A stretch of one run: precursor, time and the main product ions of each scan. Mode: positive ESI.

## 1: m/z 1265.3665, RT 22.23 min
354.951:20 430.969:22 448.900:13 477.768:23 523.248:32 784.657:39 808.776:7 819.222:9 879.082:11 913.493:62 1012.962:30 1014.066:12 1015.034:22 1041.445:23 1101.045:23 1102.894:49 1117.135:30 1118.186:34 1175.152:15 1176.698:100 1177.321:49 1248.912:97

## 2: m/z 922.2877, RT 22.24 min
147.065:6 149.045:11 207.032:5 223.063:11 225.043:9 266.999:27 281.051:37 285.009:30 299.061:17 341.017:50 355.070:100 359.028:25 371.100:4 415.036:4 429.088:9

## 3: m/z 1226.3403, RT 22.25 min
1191.334:1 1226.357:100

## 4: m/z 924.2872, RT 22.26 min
149.045:23 207.030:8 223.063:14 225.042:9 266.999:27 268.001:8 268.996:9 281.051:41 282.052:16 283.050:11 285.009:28 286.010:9 299.062:21 341.017:45 342.018:25 343.016:30 355.070:100 356.070:46 357.067:48 359.029:23 360.029:11 361.025:16

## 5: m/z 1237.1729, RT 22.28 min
1013.047:4 1027.117:8 1100.328:6 1101.182:37 1114.249:8 1115.138:37 1130.220:12 1131.112:65 1188.268:13 1189.149:100 1202.500:6 1203.216:34 1205.069:26 1220.437:15 1221.133:36 1221.810:6

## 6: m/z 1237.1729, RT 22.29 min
1026.144:5 1099.067:9 1100.012:35 1113.335:6 1114.179:33 1129.208:14 1130.154:61 1187.978:100 1201.164:8 1202.189:34 1203.957:22 1219.110:7 1220.083:46

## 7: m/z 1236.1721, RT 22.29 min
1025.023:9 1098.950:38 1112.965:31 1128.348:11 1129.049:70 1186.936:100 1200.949:45 1202.926:17 1218.381:14 1219.089:36

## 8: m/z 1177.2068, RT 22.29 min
952.967:9 967.071:9 1039.891:6 1041.048:37 1054.634:17 1055.267:34 1071.109:14 1129.056:100 1143.158:13 1144.593:9 1145.265:20 1160.529:15 1161.170:43 1161.972:4

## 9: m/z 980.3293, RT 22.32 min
147.065:9 149.045:16 207.032:10 221.084:12 223.064:12 225.042:13 266.999:27 281.051:41 285.009:29 299.061:18 341.017:66 355.070:100 359.028:31 415.034:6 429.088:15

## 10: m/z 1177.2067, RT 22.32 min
952.021:5 965.110:6 966.073:17 1039.020:8 1040.106:61 1053.298:7 1054.081:27 1069.962:13 1127.399:23 1128.084:100 1142.095:11 1143.409:5 1144.193:41 1158.619:8 1160.051:63

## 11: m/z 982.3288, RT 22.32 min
267.006:4 281.032:7 341.018:9 343.080:6 355.071:41 356.045:21 357.059:25 371.049:8 373.131:5 429.063:62 430.058:36 431.047:56 445.124:7 446.085:5 447.129:7 503.179:6 505.202:7 653.238:7 728.599:4 889.307:5 890.331:31 891.174:100

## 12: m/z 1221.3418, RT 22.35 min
281.066:8 282.257:4 341.095:5 355.113:24 356.163:6 357.169:7 429.077:26 430.185:4 431.143:10 445.201:4 446.748:7 503.196:16 504.053:5 505.135:5 577.273:6 1171.348:4 1185.920:15 1187.240:100

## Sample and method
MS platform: LTQ Velos ETD
Preparation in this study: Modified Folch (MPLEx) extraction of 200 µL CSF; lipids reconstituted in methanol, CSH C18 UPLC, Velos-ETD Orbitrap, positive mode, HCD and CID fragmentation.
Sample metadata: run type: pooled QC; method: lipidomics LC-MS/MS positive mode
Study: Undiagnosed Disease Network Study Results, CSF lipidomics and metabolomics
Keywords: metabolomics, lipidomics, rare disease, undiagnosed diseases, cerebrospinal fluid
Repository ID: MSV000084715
